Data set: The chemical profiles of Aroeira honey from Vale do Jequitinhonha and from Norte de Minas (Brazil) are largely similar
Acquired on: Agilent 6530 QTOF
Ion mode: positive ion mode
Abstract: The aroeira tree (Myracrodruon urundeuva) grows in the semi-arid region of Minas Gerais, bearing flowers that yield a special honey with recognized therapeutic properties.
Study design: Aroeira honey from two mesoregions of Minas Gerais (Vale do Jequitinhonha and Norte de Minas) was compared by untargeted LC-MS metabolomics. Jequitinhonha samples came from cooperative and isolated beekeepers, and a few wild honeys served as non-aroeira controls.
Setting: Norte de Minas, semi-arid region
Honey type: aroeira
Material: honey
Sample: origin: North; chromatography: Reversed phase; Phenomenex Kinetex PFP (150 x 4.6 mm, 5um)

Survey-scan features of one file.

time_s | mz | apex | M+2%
170 | 296.076 | 8.1e3 | -
170 | 206.045 | 5.9e3 | -
171 | 395.115 | 3.4e4 | -
172 | 422.166 | 7.3e3 | -
172 | 379.121 | 1.7e5 | 4
172 | 319.064 | 9.2e3 | -
173 | 363.089 | 3.1e4 | -
174 | 108.045 | 1.8e5 | -
177 | 347.095 | 1.3e5 | 5
177 | 144.102 | 9.2e4 | -
178 | 126.055 | 4.2e4 | -
178 | 395.111 | 7.8e3 | -
178 | 288.108 | 1.3e4 | -
179 | 126.091 | 1.0e4 | -
179 | 217.068 | 1.9e4 | -
181 | 106.065 | 7.3e3 | -
182 | 321.116 | 5.7e4 | 4
182 | 274.136 | 5.8e3 | -
183 | 275.074 | 1.4e4 | -
185 | 258.134 | 9.5e3 | -
186 | 198.113 | 1.2e4 | -
186 | 136.062 | 2.4e4 | -
186 | 130.087 | 1.3e4 | -
186 | 245.063 | 6.5e3 | -
186 | 343.157 | 6.0e3 | -
187 | 314.085 | 6.7e3 | -
188 | 262.129 | 3.2e5 | 2
188 | 280.139 | 5.2e4 | 4
188 | 216.123 | 3.5e4 | -
188 | 302.122 | 1.1e4 | -
189 | 244.118 | 2.1e4 | -
189 | 234.134 | 1.2e4 | -
189 | 170.081 | 6.8e3 | -
190 | 123.055 | 1.2e4 | -
191 | 106.065 | 6.1e3 | -
196 | 144.102 | 1.1e4 | -
198 | 280.105 | 7.8e3 | -
199 | 259.079 | 3.8e4 | -
199 | 321.115 | 7.7e3 | -
200 | 217.068 | 1.1e4 | -
201 | 245.064 | 1.4e4 | -
201 | 130.086 | 6.3e3 | -
202 | 465.121 | 1.9e4 | 11
202 | 294.102 | 1.8e4 | -
202 | 436.192 | 1.8e4 | -
202 | 442.192 | 1.8e4 | 10
202 | 124.039 | 1.7e4 | -
202 | 128.070 | 1.3e4 | -
202 | 292.148 | 1.0e4 | -
202 | 270.097 | 8.2e3 | -
202 | 437.127 | 7.7e3 | -
202 | 407.116 | 7.6e3 | -
202 | 424.180 | 7.4e3 | -
202 | 326.159 | 6.0e3 | -
202 | 163.074 | 5.9e3 | -
202 | 342.155 | 9.0e4 | 7
202 | 303.069 | 7.6e4 | 3
202 | 360.166 | 6.3e4 | 8
202 | 238.071 | 5.5e4 | -
202 | 110.060 | 5.1e4 | -
202 | 374.181 | 3.9e4 | -
202 | 491.137 | 3.9e4 | 13
202 | 256.082 | 3.7e4 | -
202 | 378.176 | 3.7e4 | -
202 | 130.050 | 3.5e4 | -
202 | 392.191 | 3.2e4 | -
202 | 274.093 | 2.8e4 | 18
202 | 226.071 | 1.7e4 | -
202 | 522.218 | 1.5e4 | 11
202 | 504.206 | 1.2e4 | -
202 | 430.171 | 1.2e4 | -
202 | 486.196 | 9.9e3 | 20
202 | 554.244 | 9.6e3 | -
202 | 476.138 | 9.2e3 | -
202 | 358.149 | 8.6e3 | -
202 | 383.145 | 8.3e3 | -
202 | 192.065 | 8.2e3 | -
202 | 123.044 | 6.5e3 | -
202 | 436.145 | 6.1e3 | -
202 | 610.129 | 5.8e3 | -
202 | 399.140 | 5.7e3 | -
203 | 314.085 | 8.7e4 | 3
203 | 330.158 | 8.9e3 | -
203 | 158.117 | 7.0e3 | -
203 | 142.050 | 6.8e3 | -
203 | 114.055 | 6.7e3 | -
203 | 296.074 | 6.0e3 | -
203 | 331.099 | 1.2e4 | -
204 | 361.111 | 4.1e4 | -
204 | 338.125 | 1.3e4 | -
204 | 312.130 | 1.0e4 | -
204 | 106.066 | 6.0e3 | -
204 | 329.085 | 8.9e4 | -
205 | 345.058 | 6.3e3 | -
210 | 203.053 | 1.4e4 | -
214 | 149.024 | 6.4e4 | -
214 | 301.142 | 4.0e4 | 4
214 | 106.066 | 6.8e3 | -
221 | 130.050 | 8.8e3 | -
229 | 106.065 | 8.6e3 | -
234 | 338.124 | 1.3e4 | -
234 | 113.035 | 8.9e3 | -
235 | 130.050 | 8.5e3 | -
241 | 106.065 | 6.5e3 | -
250 | 113.035 | 7.2e3 | -
253 | 413.267 | 8.8e3 | -
254 | 156.981 | 1.0e4 | -
254 | 110.976 | 8.2e3 | -
257 | 301.142 | 5.7e4 | -
257 | 106.065 | 8.2e3 | -
258 | 149.024 | 8.1e4 | -
258 | 922.010 | 2.1e4 | -
263 | 121.051 | 7.5e3 | -
266 | 106.066 | 6.2e3 | -
285 | 106.066 | 7.0e3 | -
289 | 366.116 | 6.2e3 | -
289 | 308.114 | 6.6e3 | -
290 | 326.124 | 1.4e5 | -
290 | 344.135 | 5.3e4 | -
295 | 342.155 | 1.2e4 | -
297 | 106.065 | 5.7e3 | -
299 | 329.085 | 1.6e4 | -
299 | 182.081 | 5.8e3 | -
300 | 136.076 | 4.8e4 | -
300 | 123.045 | 3.2e4 | -
300 | 165.055 | 1.4e4 | -
300 | 119.049 | 1.3e4 | -
301 | 147.045 | 7.1e3 | -
305 | 277.148 | 3.1e4 | -
305 | 295.159 | 8.1e3 | -
306 | 276.145 | 2.5e5 | -
306 | 230.139 | 1.5e4 | -
306 | 316.137 | 7.0e3 | -
306 | 278.150 | 6.6e3 | -
307 | 294.155 | 5.4e4 | -
307 | 258.134 | 1.7e4 | -
307 | 248.150 | 8.0e3 | -
309 | 106.066 | 6.8e3 | -
314 | 506.187 | 7.5e3 | 7
317 | 311.075 | 1.3e4 | -
318 | 127.039 | 5.7e3 | -
326 | 146.061 | 9.7e3 | -
328 | 338.124 | 1.1e4 | -
329 | 106.066 | 7.0e3 | -
330 | 331.101 | 1.0e4 | -
330 | 312.145 | 6.2e3 | -
331 | 456.208 | 1.3e4 | -
332 | 383.146 | 9.5e3 | -
333 | 324.145 | 8.1e3 | -
333 | 137.046 | 8.3e3 | -
334 | 178.087 | 1.3e4 | -
339 | 340.140 | 3.4e4 | -
343 | 174.055 | 3.5e4 | -
346 | 270.134 | 8.0e3 | -
351 | 121.051 | 7.4e3 | -
353 | 322.131 | 5.7e3 | -
353 | 486.197 | 1.3e4 | 8
356 | 180.102 | 1.7e4 | -
361 | 313.090 | 3.8e4 | 3
361 | 111.045 | 1.5e4 | -
363 | 106.066 | 6.7e3 | -
364 | 268.155 | 6.1e3 | -
366 | 283.079 | 5.6e3 | -
369 | 354.156 | 1.5e4 | -
371 | 311.074 | 5.4e4 | -
372 | 322.130 | 5.9e3 | -
373 | 106.065 | 7.4e3 | -
375 | 310.129 | 1.3e5 | 3
375 | 292.119 | 4.6e4 | 4
375 | 350.122 | 8.3e3 | -
377 | 468.187 | 8.8e3 | 14
377 | 160.076 | 1.7e4 | -
378 | 324.145 | 1.5e4 | 7
382 | 174.149 | 4.1e4 | -
382 | 127.039 | 3.8e4 | -
382 | 109.029 | 3.5e4 | -
382 | 409.198 | 1.5e4 | 6
383 | 311.075 | 2.8e5 | -
383 | 327.044 | 8.8e3 | -
383 | 368.135 | 6.6e3 | -
385 | 106.066 | 7.1e3 | -
385 | 302.145 | 6.0e3 | -
385 | 398.145 | 6.1e3 | -
387 | 218.082 | 9.3e3 | -
387 | 200.071 | 7.6e3 | -
389 | 475.142 | 7.3e3 | 13
391 | 250.108 | 9.7e3 | -
391 | 473.127 | 3.5e4 | -
391 | 313.138 | 8.0e3 | -
392 | 132.081 | 2.3e4 | -
392 | 246.113 | 8.8e3 | -
392 | 208.097 | 8.4e3 | -
392 | 709.191 | 6.1e3 | 29
393 | 310.134 | 1.2e6 | -
393 | 328.141 | 6.4e5 | 3
393 | 311.133 | 4.4e5 | -
393 | 282.134 | 4.1e4 | -
393 | 178.087 | 2.7e4 | -
393 | 693.218 | 1.3e4 | 11
393 | 372.104 | 6.1e3 | -
